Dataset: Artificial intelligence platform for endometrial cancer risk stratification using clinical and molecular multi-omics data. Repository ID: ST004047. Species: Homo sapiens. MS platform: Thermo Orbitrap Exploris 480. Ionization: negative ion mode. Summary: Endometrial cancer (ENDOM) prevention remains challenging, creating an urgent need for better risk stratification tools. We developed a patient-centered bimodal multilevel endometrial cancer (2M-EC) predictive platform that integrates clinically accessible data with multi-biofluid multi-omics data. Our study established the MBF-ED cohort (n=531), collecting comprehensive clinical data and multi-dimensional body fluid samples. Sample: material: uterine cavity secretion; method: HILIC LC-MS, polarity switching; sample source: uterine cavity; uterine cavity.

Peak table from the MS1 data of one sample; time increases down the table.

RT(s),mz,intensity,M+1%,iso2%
69,216.985,1.7e6,-,-
69,147.030,5.2e5,-,-
69,193.023,5.1e5,-,-
69,535.033,3.9e5,-,-
69,220.977,3.6e5,-,-
69,322.015,3.5e5,-,-
69,531.442,2.9e5,-,-
69,308.983,2.5e5,-,-
69,327.044,1.3e6,-,-
69,163.009,1.1e6,-,-
69,136.000,1.1e6,-,-
69,302.936,4.5e5,-,-
69,200.093,4.3e5,-,-
69,136.016,3.8e5,-,-
69,160.991,3.4e5,-,-
69,496.409,2.7e5,-,-
70,365.000,1.5e6,-,-
70,244.933,1.5e6,-,-
70,164.018,9.5e5,-,-
70,81.953,5.4e5,-,-
70,202.018,4.5e5,-,-
70,153.031,2.6e5,-,-
71,71.014,3.5e6,-,-
71,73.030,2.4e6,-,-
71,166.994,1.7e6,-,-
71,120.979,1.2e6,-,-
71,82.961,7.9e5,-,-
71,132.923,6.3e5,-,-
71,145.014,5.7e5,-,-
71,110.025,4.1e5,-,-
71,301.044,3.6e5,-,-
71,116.934,3.4e5,-,-
71,297.028,3.1e6,-,-
71,245.029,2.6e6,-,-
71,119.035,1.1e6,-,-
71,375.275,8.2e5,-,-
71,136.002,6.4e5,-,-
71,126.929,3.6e5,-,-
71,281.240,2.7e5,-,-
71,250.039,2.6e5,-,-
72,280.051,1.3e6,-,-
72,138.012,8.9e5,-,-
72,163.009,8.4e5,-,-
72,136.001,8.1e5,-,-
72,313.001,7.3e5,-,-
72,135.971,5.3e5,-,-
72,261.003,5.2e5,-,-
72,340.203,4.1e5,-,-
72,161.003,3.0e5,-,-
72,169.098,2.5e5,-,-
72,141.936,2.4e5,-,-
73,300.040,3.5e6,-,-
73,229.145,7.7e5,-,-
73,274.174,7.2e5,-,-
73,106.981,4.2e5,-,-
73,121.980,3.6e5,-,-
73,287.032,2.8e5,-,-
73,112.017,6.3e5,-,-
73,111.024,5.2e5,-,-
73,272.024,3.3e5,-,-
73,509.385,2.5e5,-,-
74,425.364,8.6e5,30,-
74,495.406,6.8e5,-,-
74,111.025,6.7e5,-,-
74,555.273,4.1e5,-,-
74,255.039,3.5e5,-,-
74,944.579,3.2e5,-,-
74,283.070,3.1e5,-,-
75,339.200,1.7e6,-,-
75,111.015,5.8e5,-,-
75,316.045,3.7e5,-,-
75,451.379,3.0e5,-,-
75,140.035,2.9e5,-,-
75,459.141,2.7e5,-,-
75,160.040,2.6e5,-,-
75,117.929,3.3e6,10,-
75,113.024,2.6e6,-,-
75,109.041,1.8e6,-,-
75,222.044,4.7e5,-,-
75,327.218,2.8e5,-,-
75,257.078,2.6e5,-,-
76,75.009,3.5e6,-,-
76,150.064,4.6e5,-,-
76,244.138,4.6e5,-,-
76,251.006,2.7e5,-,-
77,85.029,1.7e6,-,-
77,201.958,1.2e6,-,-
77,115.015,5.9e5,-,-
77,432.320,3.7e5,-,-
77,145.051,3.5e5,-,-
77,577.375,3.3e5,-,-
77,277.050,3.0e5,-,-
77,208.029,1.0e6,-,-
77,231.064,3.1e5,-,-
77,337.215,2.8e5,-,-
77,275.030,2.7e5,-,-
78,81.046,2.6e5,-,-
78,244.083,2.4e5,-,-
79,185.000,1.5e6,-,-
79,151.012,6.5e5,-,-
79,595.435,4.0e5,-,-
79,238.039,3.3e5,-,-
79,129.019,2.1e6,-,-
79,141.936,2.9e5,-,-
79,200.974,2.5e5,-,-
80,289.011,5.3e5,-,-
80,343.086,4.7e5,-,-
80,119.982,2.7e5,-,-
80,415.004,2.5e5,-,-
81,211.036,4.0e5,-,-
82,509.288,5.5e5,-,-
82,157.012,4.4e5,-,-
82,894.584,2.9e5,-,-
83,228.997,4.1e5,-,-
83,277.123,2.8e5,-,-
84,130.999,6.4e5,-,-
84,884.567,4.2e5,-,-
85,705.486,2.7e5,-,-
85,205.012,1.1e6,-,-
85,936.596,7.4e5,-,-
85,617.476,6.1e5,-,-
85,184.000,5.6e5,-,-
85,183.040,3.5e5,-,-
85,244.046,3.4e5,-,-
85,848.581,3.1e5,80,-
85,413.266,3.0e5,-,-
85,119.981,2.7e5,-,-
85,122.970,2.6e5,-,-
86,389.049,1.6e6,21,-
86,868.565,1.3e6,49,-
86,140.010,5.0e5,-,-
86,92.025,4.5e5,-,-
86,565.448,3.9e5,-,-
86,764.561,3.8e5,-,-
86,220.986,3.3e5,-,-
86,330.194,3.3e5,-,-
86,137.024,3.0e5,-,-
86,356.103,3.0e5,-,-
86,235.039,2.4e5,-,-
87,253.121,2.9e6,-,-
87,179.071,2.0e6,-,-
87,772.529,1.9e6,63,-
87,465.359,1.7e6,-,-
87,142.087,1.2e6,-,-
87,130.944,1.2e6,-,-
87,248.080,1.1e6,-,-
87,234.044,7.7e5,-,-
87,220.029,5.6e5,-,-
87,323.019,5.2e5,-,-
87,268.083,5.0e5,-,-
87,706.493,4.3e5,-,-
87,309.023,4.1e5,-,-
87,256.155,4.0e5,-,-
87,789.509,3.8e5,-,-
87,226.012,3.5e5,-,-
87,284.054,3.4e5,-,-
87,545.204,3.2e5,-,-
87,934.580,3.1e5,-,-
87,770.512,3.1e5,-,-
87,83.014,3.6e6,-,-
87,133.014,1.8e6,-,-
87,774.545,1.6e6,51,-
87,498.290,1.3e6,30,-
87,419.302,8.1e5,-,-
87,180.016,7.6e5,-,-
87,138.031,7.0e5,-,-
87,136.040,6.8e5,-,-
87,315.254,6.5e5,-,-
87,81.035,5.9e5,-,-
87,101.934,5.5e5,-,-
87,175.025,5.3e5,-,-
87,166.014,5.2e5,-,-
87,151.040,3.7e5,-,-
87,783.518,3.6e5,-,-
87,327.049,3.4e5,-,-
88,171.103,3.6e6,14,-
88,191.020,1.4e6,-,-
88,521.422,1.4e6,-,-
88,134.895,1.3e6,-,-
88,489.359,1.3e6,42,-
88,146.025,1.0e6,-,-
88,172.958,8.0e5,-,-
88,241.083,6.9e5,-,-
88,294.047,5.2e5,-,-
88,186.077,5.2e5,-,-
88,383.244,5.0e5,-,-
88,76.012,4.1e5,-,-
88,115.945,4.1e5,-,-
88,198.041,3.9e5,-,-
88,97.029,3.6e5,-,-
88,157.051,3.5e5,-,-
88,136.892,3.4e5,-,-
88,294.180,3.3e5,-,-
89,824.581,2.9e6,48,-
89,187.134,1.7e6,-,-
89,519.406,1.5e6,-,-
89,537.416,1.2e6,43,-
89,818.568,1.0e6,51,-
89,545.421,9.2e5,45,-
89,853.616,8.2e5,-,-
